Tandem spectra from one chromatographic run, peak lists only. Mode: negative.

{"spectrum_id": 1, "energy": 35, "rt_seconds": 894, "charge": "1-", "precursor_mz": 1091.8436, "peak_mz": [207.019, 211.204, 231.040, 249.190, 263.835, 534.010, 568.790], "rel": [93, 93, 91, 84, 100, 93, 84]}

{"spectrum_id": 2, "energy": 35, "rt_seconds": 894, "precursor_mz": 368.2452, "peak_mz": [74.944, 108.104, 130.110, 154.133, 224.075, 232.988, 252.839, 296.098, 312.222, 324.092, 324.120, 341.980], "rel": [24, 24, 24, 28, 65, 26, 25, 28, 27, 100, 29, 27]}

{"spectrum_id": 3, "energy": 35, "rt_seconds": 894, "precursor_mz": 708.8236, "peak_mz": [95.935, 164.927, 165.093, 174.956, 202.931, 232.915, 295.170, 315.160, 368.890, 474.511, 669.269], "rel": [37, 100, 39, 68, 37, 40, 33, 34, 71, 35, 37]}

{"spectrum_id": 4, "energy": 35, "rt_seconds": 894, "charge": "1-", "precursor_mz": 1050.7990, "peak_mz": [101.996, 111.994, 114.882, 185.168, 226.144, 242.849, 264.874, 494.250, 503.979, 609.892], "rel": [46, 55, 57, 75, 89, 80, 85, 92, 91, 100]}

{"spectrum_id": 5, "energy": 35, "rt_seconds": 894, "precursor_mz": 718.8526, "peak_mz": [93.987, 174.956, 229.029, 242.943, 258.801, 273.080, 310.931, 489.766, 507.951, 510.048, 604.838, 672.362], "rel": [26, 100, 24, 52, 27, 24, 48, 27, 25, 23, 26, 34]}

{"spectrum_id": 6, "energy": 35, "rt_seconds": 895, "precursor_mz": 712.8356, "peak_mz": [122.960, 174.956, 218.017, 221.089, 304.915, 407.069, 415.888, 585.768], "rel": [18, 55, 21, 21, 100, 21, 20, 19]}

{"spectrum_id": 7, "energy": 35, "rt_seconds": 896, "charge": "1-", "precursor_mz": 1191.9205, "peak_mz": [119.160, 122.944, 158.972, 223.170, 225.149, 249.982, 363.249, 386.793, 447.903, 515.755, 683.978, 849.525, 864.951, 937.791, 998.651, 998.779, 1014.822, 1056.868, 1186.479], "rel": [12, 10, 12, 15, 17, 17, 15, 21, 17, 16, 19, 15, 16, 15, 19, 19, 100, 84, 20]}

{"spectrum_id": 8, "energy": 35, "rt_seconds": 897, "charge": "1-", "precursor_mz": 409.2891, "peak_mz": [80.874, 110.053, 163.082, 195.832, 197.200, 238.729, 284.221, 308.073, 358.912, 392.761], "rel": [94, 82, 92, 83, 92, 98, 99, 98, 100, 87]}

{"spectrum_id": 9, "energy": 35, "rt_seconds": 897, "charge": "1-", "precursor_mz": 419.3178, "peak_mz": [89.024, 118.888, 118.926, 132.084, 164.926, 203.822, 357.282], "rel": [56, 34, 32, 37, 41, 40, 100]}

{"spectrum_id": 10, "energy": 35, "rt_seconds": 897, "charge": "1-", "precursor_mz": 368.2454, "peak_mz": [93.041, 135.961, 215.217, 224.075, 296.097, 324.092], "rel": [30, 27, 27, 59, 57, 100]}

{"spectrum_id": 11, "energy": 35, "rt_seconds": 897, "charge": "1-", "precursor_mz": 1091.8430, "peak_mz": [104.120, 109.043, 110.064, 120.887, 194.142, 258.131, 291.702, 299.278, 348.674, 390.740, 426.833, 453.954, 491.168, 550.671], "rel": [48, 55, 48, 58, 83, 77, 91, 83, 100, 92, 90, 83, 100, 92]}

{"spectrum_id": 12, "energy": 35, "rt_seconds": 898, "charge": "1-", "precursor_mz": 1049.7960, "peak_mz": [106.877, 134.109, 136.123, 210.835, 436.226, 466.786, 631.822, 733.801, 950.972], "rel": [54, 65, 86, 85, 97, 92, 100, 95, 88]}

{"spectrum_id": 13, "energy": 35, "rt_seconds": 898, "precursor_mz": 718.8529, "peak_mz": [140.016, 148.820, 174.956, 180.926, 242.943, 279.980, 310.930, 378.918, 622.997], "rel": [26, 27, 100, 28, 40, 26, 51, 47, 31]}

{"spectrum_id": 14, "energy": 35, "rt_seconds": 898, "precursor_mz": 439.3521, "peak_mz": [92.906, 132.008, 166.923, 174.955, 237.195, 419.773], "rel": [21, 22, 100, 92, 23, 21]}

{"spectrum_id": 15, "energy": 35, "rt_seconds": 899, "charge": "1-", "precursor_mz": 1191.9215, "peak_mz": [109.933, 132.899, 194.912, 263.982, 414.698, 423.847, 643.469, 784.978, 997.787, 1013.820, 1055.865, 1110.078], "rel": [5, 6, 7, 10, 9, 9, 9, 10, 20, 100, 89, 10]}

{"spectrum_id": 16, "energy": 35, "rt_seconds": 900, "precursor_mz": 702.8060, "peak_mz": [137.870, 174.956, 233.062, 294.886, 304.914, 319.013, 364.924, 393.012, 430.863, 678.928], "rel": [45, 100, 44, 72, 83, 41, 43, 43, 51, 47]}

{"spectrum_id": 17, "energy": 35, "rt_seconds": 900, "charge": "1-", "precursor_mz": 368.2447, "peak_mz": [138.068, 180.060, 224.076, 296.097, 324.091], "rel": [62, 67, 90, 98, 100]}

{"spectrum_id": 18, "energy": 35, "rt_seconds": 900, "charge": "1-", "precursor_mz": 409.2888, "peak_mz": [78.918, 102.850, 237.174, 320.085], "rel": [100, 60, 51, 65]}

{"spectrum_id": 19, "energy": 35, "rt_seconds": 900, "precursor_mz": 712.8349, "peak_mz": [91.083, 146.919, 154.999, 174.956, 222.879, 271.243, 304.915, 372.901, 459.311], "rel": [23, 25, 25, 84, 23, 27, 100, 26, 29]}

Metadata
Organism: Homo sapiens
MS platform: Obitrap ID-X Tribrid
Clinical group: deceased body donor
Material: tibial bone
Decomposition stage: Skeletonised
Method: HILIC, negative ESI, metabolomics
Time: 219 days post-mortem
Dataset: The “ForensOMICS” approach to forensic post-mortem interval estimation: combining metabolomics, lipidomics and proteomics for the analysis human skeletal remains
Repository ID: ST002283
